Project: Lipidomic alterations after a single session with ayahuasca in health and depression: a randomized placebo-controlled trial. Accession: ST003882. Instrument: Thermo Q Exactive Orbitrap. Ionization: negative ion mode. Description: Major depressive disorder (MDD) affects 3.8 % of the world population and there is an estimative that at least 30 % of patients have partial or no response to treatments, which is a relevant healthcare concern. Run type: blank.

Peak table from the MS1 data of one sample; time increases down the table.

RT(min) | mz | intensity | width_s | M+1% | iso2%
0.07 | 301.1656 | 8.6e4 | 21 | - | -
0.08 | 285.2710 | 1.1e5 | 10 | - | -
0.09 | 183.0047 | 7.3e4 | 7 | - | -
0.09 | 167.0712 | 6.5e4 | 11 | - | -
0.11 | 330.8419 | 9.5e4 | 4 | - | -
0.11 | 272.8951 | 9.1e4 | 18 | - | -
0.11 | 343.1758 | 8.7e4 | 5 | - | -
0.11 | 194.9278 | 8.6e4 | 5 | - | -
0.11 | 455.9110 | 7.2e4 | 6 | - | -
0.11 | 363.0427 | 6.6e4 | 7 | - | -
0.11 | 347.1711 | 6.4e4 | 9 | - | -
0.12 | 425.0532 | 2.3e5 | 8 | - | -
0.12 | 339.3266 | 8.8e4 | 7 | - | -
0.12 | 115.0037 | 8.0e4 | 13 | - | -
0.12 | 375.1658 | 7.4e4 | 9 | - | -
0.12 | 185.0455 | 7.1e4 | 5 | - | -
0.12 | 241.0719 | 6.6e4 | 4 | - | -
0.13 | 173.0454 | 2.5e5 | 20 | - | -
0.13 | 340.9305 | 2.5e5 | 5 | - | -
0.13 | 174.9374 | 1.6e5 | 4 | - | -
0.13 | 486.1358 | 1.1e5 | 10 | - | -
0.13 | 297.2799 | 1.0e5 | 7 | - | -
0.13 | 138.9707 | 1.0e5 | 10 | - | -
0.13 | 268.9461 | 6.9e4 | 7 | - | -
0.14 | 216.9092 | 2.6e5 | 5 | - | -
0.14 | 418.9077 | 1.6e5 | 5 | - | -
0.14 | 428.8764 | 1.5e5 | 7 | - | -
0.14 | 262.9533 | 1.2e5 | 6 | - | -
0.14 | 504.8571 | 1.0e5 | 17 | - | -
0.14 | 272.9225 | 9.8e4 | 9 | - | -
0.14 | 131.0349 | 8.2e4 | 23 | - | -
0.14 | 172.1061 | 7.2e4 | 7 | - | -
0.14 | 330.9014 | 6.7e4 | 8 | - | -
0.15 | 125.8997 | 2.4e5 | 9 | - | -
0.15 | 191.0197 | 1.7e5 | 12 | - | -
0.15 | 183.0662 | 7.1e4 | 5 | - | -
0.15 | 131.0614 | 6.1e4 | 4 | - | -
0.17 | 339.2901 | 8.3e4 | 10 | - | -
0.17 | 243.0872 | 8.0e4 | 8 | - | -
0.17 | 361.1871 | 7.6e4 | 13 | - | -
0.17 | 249.0615 | 7.4e4 | 5 | - | -
0.17 | 251.1483 | 7.3e4 | 14 | - | -
0.17 | 116.9345 | 6.5e4 | 9 | - | -
0.17 | 208.8564 | 6.1e4 | 5 | - | -
0.18 | 127.8973 | 1.2e5 | 11 | - | -
0.18 | 147.9465 | 6.9e4 | 27 | - | -
0.20 | 214.8327 | 1.5e5 | 11 | - | -
0.20 | 286.8986 | 1.3e5 | 16 | - | -
0.20 | 175.0975 | 8.7e4 | 30 | - | -
0.21 | 412.8408 | 1.4e5 | 6 | - | -
0.21 | 212.8347 | 1.1e5 | 26 | - | -
0.21 | 311.2955 | 1.1e5 | 12 | - | -
0.21 | 250.9352 | 9.1e4 | 12 | - | -
0.21 | 225.7957 | 8.5e4 | 12 | - | -
0.21 | 370.8562 | 6.7e4 | 5 | - | -
0.21 | 286.9333 | 6.4e4 | 7 | - | -
0.21 | 287.1504 | 6.2e4 | 5 | - | -
0.23 | 334.8634 | 1.2e5 | 12 | - | -
0.23 | 232.9340 | 8.6e4 | 6 | - | -
0.23 | 290.1690 | 8.3e4 | 8 | - | -
0.23 | 154.9188 | 7.8e4 | 9 | - | -
0.23 | 377.0036 | 7.6e4 | 21 | - | -
0.23 | 145.0869 | 6.6e4 | 8 | - | -
0.24 | 171.8315 | 2.0e5 | 17 | - | -
0.24 | 312.9064 | 1.0e5 | 20 | - | -
0.24 | 350.8501 | 1.0e5 | 29 | - | -
0.25 | 388.8794 | 9.1e4 | 16 | - | -
0.25 | 216.0087 | 8.9e4 | 19 | - | -
0.25 | 550.8594 | 6.7e4 | 9 | - | -
0.25 | 237.9575 | 6.4e4 | 27 | - | -
0.26 | 149.0607 | 6.7e4 | 12 | - | -
0.27 | 425.8557 | 1.7e5 | 21 | - | -
0.27 | 276.9685 | 8.9e4 | 23 | - | -
0.27 | 255.1238 | 8.0e4 | 10 | - | -
0.27 | 389.1816 | 7.3e4 | 9 | - | -
0.29 | 522.8405 | 2.5e5 | 20 | 40 | -
0.29 | 600.8184 | 7.9e4 | 18 | - | -
0.29 | 431.2282 | 6.2e4 | 6 | - | -
0.30 | 274.8794 | 2.5e5 | 17 | - | -
0.30 | 449.8455 | 2.0e5 | 23 | - | -
0.30 | 502.8334 | 1.9e5 | 17 | 38 | 52
0.30 | 521.8431 | 1.7e5 | 18 | - | -
0.31 | 426.8527 | 3.6e5 | 19 | - | -
0.31 | 125.9001 | 2.4e5 | 15 | - | -
0.31 | 232.9365 | 1.3e5 | 10 | - | -
0.31 | 221.8004 | 1.3e5 | 32 | - | -
0.31 | 172.9655 | 1.2e5 | 11 | - | -
0.31 | 387.2022 | 8.3e4 | 7 | - | -
0.31 | 414.8212 | 7.7e4 | 21 | - | -
0.31 | 249.1495 | 7.2e4 | 7 | - | -
0.32 | 358.9516 | 2.7e5 | 25 | 33 | -
0.32 | 484.9132 | 8.9e4 | 18 | - | -
0.32 | 436.9284 | 6.7e4 | 9 | - | -
0.34 | 445.8628 | 2.5e5 | 15 | - | -
0.34 | 316.8859 | 1.2e5 | 17 | - | -
0.34 | 225.1133 | 6.8e4 | 5 | - | -
0.34 | 285.1346 | 6.6e4 | 4 | - | -
0.35 | 378.9406 | 9.9e4 | 21 | - | -
0.35 | 472.8820 | 8.1e4 | 15 | - | -
0.35 | 407.9360 | 8.0e4 | 6 | - | -
0.35 | 568.7793 | 6.8e4 | 8 | - | -
0.35 | 287.1140 | 6.5e4 | 7 | - | -
0.36 | 492.8483 | 2.0e5 | 13 | - | -
0.36 | 573.8046 | 9.7e4 | 28 | - | -
0.36 | 353.9485 | 8.2e4 | 16 | - | -
0.36 | 574.8035 | 8.1e4 | 10 | - | -
0.36 | 415.2334 | 8.0e4 | 8 | - | -
0.36 | 511.8095 | 7.8e4 | 12 | - | -
0.36 | 431.9908 | 7.2e4 | 10 | - | -
0.37 | 490.8512 | 2.9e5 | 17 | - | -
0.37 | 519.2402 | 1.1e5 | 26 | - | -
0.37 | 353.8567 | 8.5e4 | 21 | - | -
0.37 | 808.6460 | 6.2e4 | 6 | - | -
0.38 | 236.9531 | 3.0e5 | 19 | - | -
0.38 | 237.9503 | 2.4e5 | 19 | - | -
0.38 | 598.8211 | 1.4e5 | 20 | - | -
0.38 | 408.9328 | 1.4e5 | 20 | - | -
0.38 | 350.8726 | 1.0e5 | 20 | - | -
0.38 | 548.8622 | 9.4e4 | 13 | - | -
0.38 | 396.8605 | 7.3e4 | 8 | - | -
0.39 | 568.8283 | 1.1e5 | 14 | - | -
0.39 | 766.6905 | 1.0e5 | 17 | - | -
0.39 | 127.0764 | 9.5e4 | 20 | - | -
0.39 | 394.9034 | 8.5e4 | 23 | - | -
0.39 | 202.0264 | 7.2e4 | 9 | - | -
0.39 | 203.0235 | 7.2e4 | 6 | - | -
0.41 | 628.7463 | 3.2e5 | 25 | 51 | -
0.41 | 412.8246 | 2.9e5 | 25 | 33 | -
0.41 | 125.9002 | 1.7e5 | 11 | - | -
0.41 | 550.8595 | 1.0e5 | 15 | - | -
0.41 | 427.8523 | 8.6e4 | 16 | - | -
0.41 | 570.8254 | 7.3e4 | 5 | - | -
0.42 | 406.9361 | 3.1e5 | 21 | - | -
0.42 | 450.8430 | 1.8e5 | 6 | - | -
0.42 | 610.7893 | 1.3e5 | 17 | - | -
0.42 | 294.8958 | 9.0e4 | 21 | - | -
0.42 | 225.7958 | 8.3e4 | 7 | - | -
0.42 | 549.8607 | 7.1e4 | 10 | - | -
0.42 | 227.0926 | 7.1e4 | 9 | - | -
0.42 | 259.0823 | 6.6e4 | 7 | - | -
0.43 | 510.8097 | 2.4e5 | 26 | - | -
0.43 | 572.8053 | 2.1e5 | 30 | - | -
0.43 | 625.8398 | 1.2e5 | 15 | - | -
0.43 | 592.8150 | 7.6e4 | 6 | - | -
0.43 | 491.8506 | 6.8e4 | 14 | - | -
0.43 | 632.7714 | 6.8e4 | 20 | - | -
0.43 | 226.1451 | 6.8e4 | 9 | - | -
0.43 | 767.6894 | 6.3e4 | 10 | - | -
0.44 | 552.7665 | 1.7e5 | 20 | - | -
0.44 | 688.7129 | 1.6e5 | 22 | 52 | 63
0.44 | 452.8731 | 1.3e5 | 17 | - | -
0.44 | 240.0590 | 8.9e4 | 15 | - | -
0.44 | 312.9065 | 8.6e4 | 7 | - | -
0.44 | 251.1483 | 6.4e4 | 3 | - | -
0.46 | 376.9441 | 1.8e5 | 15 | - | -
0.46 | 630.7437 | 1.6e5 | 25 | 39 | -
0.46 | 230.9346 | 1.5e5 | 16 | - | -
0.46 | 394.8632 | 1.2e5 | 15 | - | -
0.46 | 296.9199 | 9.7e4 | 15 | - | -
0.46 | 297.9171 | 7.7e4 | 13 | - | -
0.46 | 472.8417 | 7.7e4 | 16 | - | -
0.46 | 513.8382 | 7.4e4 | 9 | - | -
0.46 | 768.6878 | 7.3e4 | 13 | - | -
0.47 | 433.9551 | 1.8e5 | 18 | - | -
0.47 | 654.8080 | 9.4e4 | 26 | - | -
0.47 | 364.9307 | 7.1e4 | 5 | - | -
0.47 | 407.9361 | 6.5e4 | 4 | - | -
0.47 | 315.1811 | 6.5e4 | 4 | - | -
0.47 | 489.2483 | 6.5e4 | 4 | - | -
0.47 | 329.1606 | 6.3e4 | 18 | - | -
0.48 | 172.9499 | 1.2e5 | 37 | - | -
0.48 | 261.1343 | 7.3e4 | 9 | - | -
0.48 | 213.0768 | 7.2e4 | 21 | - | -
0.48 | 392.8506 | 6.8e4 | 18 | - | -
0.48 | 116.9345 | 6.5e4 | 6 | - | -
0.48 | 215.1652 | 6.2e4 | 15 | - | -
0.49 | 512.8385 | 1.6e5 | 29 | - | -
0.49 | 471.8821 | 1.5e5 | 16 | - | -
0.51 | 190.8945 | 1.7e5 | 12 | - | -
0.51 | 357.9745 | 9.1e4 | 16 | - | -
0.51 | 172.9513 | 8.8e4 | 9 | - | -
0.51 | 285.2073 | 7.5e4 | 15 | - | -
0.51 | 254.9491 | 6.6e4 | 15 | - | -
0.52 | 451.8751 | 2.4e5 | 14 | - | -
0.52 | 188.8975 | 2.4e5 | 22 | - | -
0.52 | 375.8939 | 2.3e5 | 176 | - | -
0.52 | 361.1867 | 7.8e4 | 14 | - | -
0.53 | 385.9705 | 1.8e5 | 19 | - | -
0.53 | 494.8280 | 1.4e5 | 31 | - | -
0.53 | 529.8523 | 1.2e5 | 11 | - | -
0.53 | 259.1551 | 7.9e4 | 21 | - | -
0.53 | 149.0607 | 7.0e4 | 18 | - | -
0.54 | 547.8628 | 3.1e5 | 13 | - | -
0.54 | 356.9764 | 1.3e5 | 22 | - | -
0.54 | 223.0283 | 7.4e4 | 23 | - | -
0.55 | 458.0098 | 1.8e5 | 13 | - | -
0.55 | 125.8999 | 1.3e5 | 7 | - | -
0.55 | 172.9655 | 1.2e5 | 19 | - | -
0.55 | 301.1292 | 6.7e4 | 11 | - | -
0.57 | 241.1808 | 8.1e4 | 30 | - | -
0.57 | 131.0614 | 7.1e4 | 10 | - | -
0.57 | 153.0920 | 6.2e4 | 15 | - | -
0.59 | 307.9932 | 3.0e5 | 23 | - | -
0.59 | 314.8733 | 1.1e5 | 23 | - | -
0.59 | 470.2789 | 6.4e4 | 8 | - | -
0.60 | 125.8999 | 1.4e5 | 18 | - | -
0.60 | 139.0231 | 7.4e4 | 12 | - | -
0.60 | 300.2626 | 6.7e4 | 6 | - | -
0.61 | 469.2840 | 3.2e5 | 15 | - | -
0.61 | 442.2653 | 9.8e4 | 38 | - | -
0.61 | 452.0723 | 8.1e4 | 23 | - | -
0.63 | 130.9922 | 2.7e5 | 12 | - | -
0.63 | 546.2590 | 1.7e5 | 16 | 33 | -
0.64 | 215.1652 | 6.5e4 | 11 | - | -
0.64 | 142.9097 | 6.4e4 | 11 | - | -
0.65 | 300.9120 | 7.0e4 | 14 | - | -
0.66 | 470.8279 | 9.9e4 | 32 | - | -
0.69 | 146.9708 | 7.3e4 | 8 | - | -
0.69 | 195.0856 | 6.6e4 | 10 | - | -
0.71 | 146.9612 | 1.6e5 | 4 | - | -
0.73 | 126.9050 | 1.6e5 | 7 | - | -
0.74 | 373.1867 | 3.6e5 | 5 | - | -
0.74 | 140.9864 | 1.9e5 | 5 | - | -
0.74 | 283.9177 | 1.2e5 | 3 | - | -
0.74 | 241.0567 | 6.7e4 | 14 | - | -
0.75 | 698.9587 | 2.0e5 | 3 | - | -
0.75 | 244.9502 | 2.0e5 | 4 | - | -
0.75 | 196.9656 | 1.6e5 | 4 | - | -
0.75 | 361.9209 | 1.6e5 | 4 | - | -
0.75 | 115.0036 | 1.4e5 | 3 | - | -
0.75 | 274.8970 | 1.3e5 | 5 | - | -
0.75 | 534.8203 | 1.2e5 | 45 | - | -
0.75 | 251.1482 | 9.7e4 | 21 | - | -
0.75 | 334.8630 | 9.3e4 | 4 | - | -
0.75 | 525.0707 | 7.2e4 | 4 | - | -
0.76 | 283.9094 | 3.2e5 | 5 | - | -
0.76 | 260.8731 | 2.6e5 | 4 | - | -
0.76 | 131.0349 | 2.3e5 | 4 | - | -
0.76 | 364.9512 | 2.2e5 | 6 | - | -
0.76 | 210.9217 | 2.1e5 | 4 | - | -
0.76 | 117.0193 | 1.6e5 | 4 | - | -
0.76 | 225.9804 | 1.2e5 | 4 | - | -
0.76 | 467.3113 | 1.2e5 | 8 | - | -
0.76 | 227.0925 | 8.6e4 | 10 | - | -
0.76 | 229.1444 | 8.3e4 | 18 | - | -
0.76 | 118.9420 | 7.0e4 | 4 | - | -
0.76 | 339.2900 | 6.9e4 | 21 | - | -
0.76 | 364.9288 | 6.6e4 | 20 | - | -
0.77 | 141.0215 | 3.7e5 | 59 | - | -
0.77 | 276.9430 | 3.1e5 | 80 | - | -
0.77 | 110.5716 | 1.2e5 | 4 | - | -
0.77 | 225.1131 | 8.1e4 | 24 | - | -
0.77 | 628.7462 | 7.9e4 | 5 | - | -
0.77 | 259.1551 | 7.2e4 | 21 | - | -
0.77 | 202.9409 | 6.7e4 | 4 | - | -
0.79 | 218.9633 | 1.2e5 | 17 | - | -
0.80 | 144.0276 | 1.6e5 | 7 | - | -
0.80 | 315.1451 | 1.5e5 | 7 | - | -
0.80 | 345.0154 | 9.9e4 | 24 | - | -
0.80 | 113.0245 | 8.1e4 | 39 | - | -
0.80 | 261.1345 | 6.4e4 | 13 | - | -
0.81 | 140.9731 | 2.2e5 | 15 | - | -
0.81 | 209.0043 | 1.8e5 | 38 | - | -
0.81 | 415.8867 | 1.3e5 | 24 | - | -
0.81 | 500.9158 | 1.2e5 | 21 | - | -
0.81 | 128.0046 | 1.1e5 | 9 | - | -
0.81 | 159.1025 | 1.1e5 | 18 | - | -
0.81 | 203.0925 | 8.6e4 | 5 | - | -
0.81 | 249.1495 | 7.8e4 | 6 | - | -
0.81 | 214.9686 | 6.3e4 | 4 | - | -
0.81 | 172.1061 | 6.3e4 | 15 | - | -
0.82 | 255.9602 | 2.1e5 | 96 | - | -
0.82 | 141.0090 | 1.7e5 | 11 | - | -
0.82 | 469.0291 | 1.6e5 | 15 | - | -
0.82 | 327.1437 | 1.1e5 | 9 | - | -
0.82 | 149.0607 | 1.0e5 | 13 | - | -
0.82 | 240.0592 | 7.4e4 | 15 | - | -
0.82 | 396.1460 | 6.9e4 | 10 | - | -
0.82 | 116.9345 | 6.6e4 | 15 | - | -
0.82 | 111.0200 | 6.5e4 | 24 | - | -
0.83 | 418.9671 | 2.0e5 | 33 | - | -
0.83 | 440.9490 | 1.2e5 | 32 | - | -
0.83 | 255.1238 | 6.3e4 | 20 | - | -
0.85 | 181.0094 | 1.5e5 | 32 | - | -
0.85 | 213.1132 | 6.9e4 | 26 | - | -
0.86 | 473.2752 | 3.4e5 | 5 | 23 | -
0.86 | 478.9338 | 1.9e5 | 32 | - | -
0.86 | 228.1602 | 1.3e5 | 4 | - | -
0.86 | 309.1709 | 1.1e5 | 5 | - | -
0.86 | 416.8840 | 8.4e4 | 34 | - | -
0.86 | 287.1499 | 8.4e4 | 7 | - | -
0.86 | 327.0004 | 7.8e4 | 30 | - | -
0.86 | 146.9182 | 6.8e4 | 40 | - | -
0.86 | 442.8665 | 6.1e4 | 13 | - | -
0.86 | 406.9361 | 6.0e4 | 7 | - | -
0.87 | 221.1545 | 1.6e5 | 4 | - | -
0.87 | 230.0281 | 1.3e5 | 18 | - | -
0.87 | 125.9002 | 1.3e5 | 5 | - | -
0.87 | 401.2179 | 8.7e4 | 55 | - | -
0.87 | 398.9273 | 6.8e4 | 27 | - | -
0.87 | 255.1602 | 6.6e4 | 8 | - | -
0.88 | 375.1786 | 2.4e5 | 5 | - | -
0.88 | 759.4648 | 2.1e5 | 4 | 36 | -
0.88 | 144.0276 | 2.0e5 | 6 | - | -
0.88 | 269.1315 | 1.5e5 | 4 | - | -
0.88 | 378.1534 | 1.1e5 | 4 | - | -
0.88 | 176.9836 | 9.1e4 | 43 | - | -
0.90 | 239.1289 | 3.4e5 | 6 | - | -
0.90 | 236.1053 | 2.2e5 | 5 | - | -
0.90 | 195.1389 | 1.3e5 | 4 | - | -
0.90 | 388.0293 | 8.3e4 | 21 | - | -
0.90 | 145.0869 | 8.0e4 | 87 | - | -
0.91 | 194.9398 | 1.5e5 | 45 | - | -
0.91 | 373.0104 | 1.1e5 | 23 | - | -
0.91 | 141.0261 | 1.1e5 | 27 | - | -
0.91 | 334.9927 | 1.0e5 | 62 | - | -
0.91 | 257.0518 | 7.7e4 | 67 | - | -
0.91 | 537.3464 | 6.6e4 | 14 | - | -
0.91 | 225.1497 | 6.2e4 | 16 | - | -
0.91 | 386.9682 | 6.1e4 | 5 | - | -
0.91 | 371.1702 | 6.1e4 | 9 | - | -
0.92 | 254.9065 | 1.3e5 | 61 | - | -
0.92 | 215.1651 | 7.2e4 | 19 | - | -
0.92 | 141.0338 | 6.5e4 | 24 | - | -
0.93 | 404.1043 | 9.8e4 | 4 | - | -
0.93 | 456.8430 | 7.7e4 | 30 | - | -
0.93 | 377.0852 | 7.5e4 | 5 | - | -
0.95 | 291.0077 | 1.9e5 | 27 | - | -
0.95 | 556.8565 | 1.5e5 | 38 | 34 | -
0.95 | 616.8230 | 8.6e4 | 26 | - | -
0.95 | 374.9486 | 6.3e4 | 17 | - | -
0.95 | 360.8789 | 6.1e4 | 15 | - | -
0.96 | 141.0610 | 2.3e5 | 13 | - | -
0.96 | 215.0328 | 1.7e5 | 5 | - | -
0.96 | 396.8764 | 1.5e5 | 40 | - | -
0.96 | 243.1600 | 8.8e4 | 12 | - | -
0.96 | 195.0867 | 8.3e4 | 6 | - | -
0.96 | 139.0231 | 8.1e4 | 42 | - | -
0.96 | 242.0520 | 6.6e4 | 3 | - | -
0.96 | 147.0130 | 6.3e4 | 34 | - | -
0.97 | 265.1479 | 3.8e5 | 7 | 14 | -
0.97 | 263.0126 | 9.4e4 | 32 | - | -
0.97 | 350.1253 | 7.5e4 | 6 | - | -
0.97 | 249.1495 | 7.3e4 | 64 | - | -
0.98 | 277.1809 | 3.2e5 | 4 | 28 | -
0.98 | 358.9453 | 2.8e5 | 29 | - | -
0.98 | 298.1563 | 7.5e4 | 6 | - | -
0.98 | 197.0439 | 6.5e4 | 13 | - | -
0.99 | 407.1708 | 8.9e4 | 4 | - | -
0.99 | 182.9886 | 7.8e4 | 17 | - | -
1.01 | 467.1917 | 1.1e5 | 4 | - | -
1.01 | 172.9652 | 8.4e4 | 30 | - | -
1.02 | 118.9695 | 1.7e5 | 29 | - | -
1.02 | 463.0126 | 1.1e5 | 14 | - | -
1.02 | 155.1077 | 9.9e4 | 49 | - | -
1.02 | 141.0284 | 8.1e4 | 27 | - | -
1.02 | 305.1605 | 8.0e4 | 7 | - | -
1.02 | 140.9992 | 6.9e4 | 15 | - | -
1.02 | 253.1443 | 6.8e4 | 14 | - | -
1.02 | 219.0455 | 6.7e4 | 4 | - | -
1.03 | 336.9097 | 3.4e5 | 40 | - | -
1.03 | 151.0400 | 3.2e5 | 10 | - | -
1.03 | 140.9718 | 2.0e5 | 21 | - | -
1.03 | 217.0482 | 1.9e5 | 7 | - | -
1.03 | 309.1738 | 1.9e5 | 4 | - | -
1.03 | 277.1080 | 1.7e5 | 4 | - | -
1.03 | 181.0718 | 1.6e5 | 6 | - | -
1.03 | 297.0079 | 1.4e5 | 13 | - | -
1.03 | 136.0165 | 1.1e5 | 7 | - | -
1.03 | 172.9498 | 9.3e4 | 28 | - | -
1.03 | 183.0047 | 8.2e4 | 33 | - | -
1.04 | 375.1811 | 3.3e5 | 5 | 30 | -
1.04 | 127.9965 | 1.2e5 | 40 | - | -
1.04 | 517.2052 | 1.2e5 | 4 | - | -
1.04 | 301.1445 | 1.1e5 | 6 | - | -
1.04 | 283.0286 | 1.1e5 | 24 | - | -
1.04 | 357.1556 | 9.8e4 | 8 | - | -
1.04 | 375.1661 | 8.4e4 | 34 | - | -
1.04 | 452.0722 | 7.3e4 | 17 | - | -
1.06 | 463.3031 | 1.8e5 | 5 | - | -
1.06 | 256.9579 | 1.8e5 | 45 | - | -
1.06 | 297.1344 | 1.6e5 | 6 | - | -
1.06 | 240.9453 | 1.1e5 | 50 | - | -
1.06 | 415.2337 | 6.7e4 | 42 | - | -
1.06 | 347.1711 | 6.0e4 | 7 | - | -
1.07 | 514.3245 | 1.4e5 | 5 | - | -
1.07 | 487.3058 | 1.3e5 | 5 | - | -
1.07 | 353.2002 | 1.0e5 | 5 | - | -
1.07 | 276.9684 | 7.4e4 | 25 | - | -
1.07 | 396.1461 | 7.1e4 | 8 | - | -
1.07 | 333.1110 | 6.2e4 | 4 | - | -
1.08 | 463.1974 | 2.4e5 | 5 | - | -
1.08 | 393.1717 | 1.1e5 | 9 | - | -
1.08 | 287.0445 | 8.3e4 | 27 | - | -
1.09 | 417.1916 | 1.1e5 | 4 | - | -
1.09 | 361.1866 | 6.3e4 | 17 | - | -
1.11 | 346.2095 | 1.4e5 | 4 | - | -
1.12 | 796.3555 | 2.6e5 | 5 | 51 | -
1.12 | 769.3360 | 1.8e5 | 6 | 66 | 39
1.12 | 146.9610 | 1.3e5 | 23 | - | -
